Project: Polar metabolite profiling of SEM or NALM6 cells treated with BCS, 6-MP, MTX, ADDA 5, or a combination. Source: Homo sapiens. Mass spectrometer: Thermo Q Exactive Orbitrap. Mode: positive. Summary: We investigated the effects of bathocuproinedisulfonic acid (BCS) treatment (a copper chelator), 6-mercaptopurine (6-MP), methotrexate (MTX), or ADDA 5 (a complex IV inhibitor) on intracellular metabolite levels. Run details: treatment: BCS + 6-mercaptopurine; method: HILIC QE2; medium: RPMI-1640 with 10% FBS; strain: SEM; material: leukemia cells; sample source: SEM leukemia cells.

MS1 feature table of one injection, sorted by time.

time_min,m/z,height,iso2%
7.90,145.100,4.6e5,-
7.90,299.087,2.3e5,-
7.90,240.050,2.2e5,-
7.90,236.014,2.0e5,-
7.90,371.108,1.8e5,-
7.90,144.029,1.8e5,-
7.90,390.102,1.6e5,-
7.93,126.066,9.1e5,-
7.93,125.082,8.3e5,-
7.93,125.071,7.7e5,-
7.93,154.098,7.2e5,-
7.93,173.092,6.4e5,-
7.93,166.071,6.2e5,-
7.93,152.082,5.8e5,-
7.93,190.109,5.8e5,-
7.93,169.108,5.4e5,-
7.93,150.103,4.8e5,-
7.93,124.051,4.3e5,-
7.93,183.088,4.0e5,-
7.93,194.104,3.8e5,-
7.93,134.071,3.7e5,-
7.93,123.067,3.7e5,-
7.93,184.108,3.6e5,-
7.93,182.093,3.3e5,-
7.93,195.088,3.1e5,-
7.93,177.114,3.0e5,-
7.93,186.087,3.0e5,-
7.93,200.103,2.9e5,-
7.93,193.109,2.8e5,-
7.93,164.082,2.5e5,-
7.93,209.103,2.5e5,-
7.93,379.087,2.5e5,-
7.93,139.062,2.5e5,-
7.93,191.093,2.3e5,-
7.93,154.061,2.3e5,-
7.93,183.124,2.1e5,-
7.93,204.124,1.8e5,-
7.93,135.055,1.7e5,-
7.93,177.077,1.7e5,-
7.93,191.038,1.6e5,-
7.93,166.061,1.5e5,-
7.93,124.100,1.5e5,-
7.95,81.045,1.7e6,-
7.95,111.092,1.2e6,-
7.95,142.098,7.0e5,-
7.95,79.021,5.5e5,-
7.95,101.035,4.5e5,-
7.95,112.051,4.0e5,-
7.95,96.068,2.0e5,-
7.95,107.060,1.8e5,-
7.95,121.064,1.7e5,-
7.95,98.068,1.6e5,-
7.98,414.006,1.8e6,-
7.98,418.961,1.0e6,-
7.98,385.128,2.9e5,-
7.98,445.978,2.2e5,-
7.98,135.081,2.0e5,-
7.98,389.119,2.0e5,-
7.98,249.080,1.9e5,-
7.98,309.064,1.8e5,-
7.98,393.113,1.5e5,-
7.98,292.066,1.4e5,-
8.00,236.076,9.7e5,-
8.00,168.077,8.5e5,-
8.00,243.097,4.4e5,-
8.00,301.060,3.7e5,-
8.00,205.082,2.8e5,-
8.00,132.102,2.5e5,-
8.00,198.088,2.4e5,-
8.00,255.043,2.1e5,-
8.00,146.081,2.1e5,-
8.00,176.056,1.9e5,-
8.03,525.147,9.6e5,-
8.03,348.092,7.4e5,-
8.03,330.065,6.3e5,-
8.03,169.018,6.2e5,-
8.03,347.108,5.7e5,-
8.03,444.124,2.9e5,-
8.03,346.088,2.6e5,-
8.03,370.074,2.2e5,-
8.03,170.045,1.7e5,-
8.03,234.077,1.5e5,-
8.03,123.040,1.5e5,-
8.07,73.076,1.7e6,-
8.07,97.076,1.6e6,-
8.07,102.066,1.3e6,-
8.07,117.066,1.3e6,-
8.07,110.071,1.3e6,-
8.07,113.071,1.1e6,-
8.07,99.055,1.0e6,-
8.07,156.077,9.7e5,-
8.07,75.055,9.2e5,-
8.07,114.066,8.6e5,-
8.07,116.082,7.9e5,-
8.07,128.082,7.2e5,-
8.07,89.071,7.2e5,-
8.07,170.093,7.0e5,-
8.07,87.055,6.5e5,-
8.07,130.098,6.3e5,-
8.07,131.082,6.2e5,-
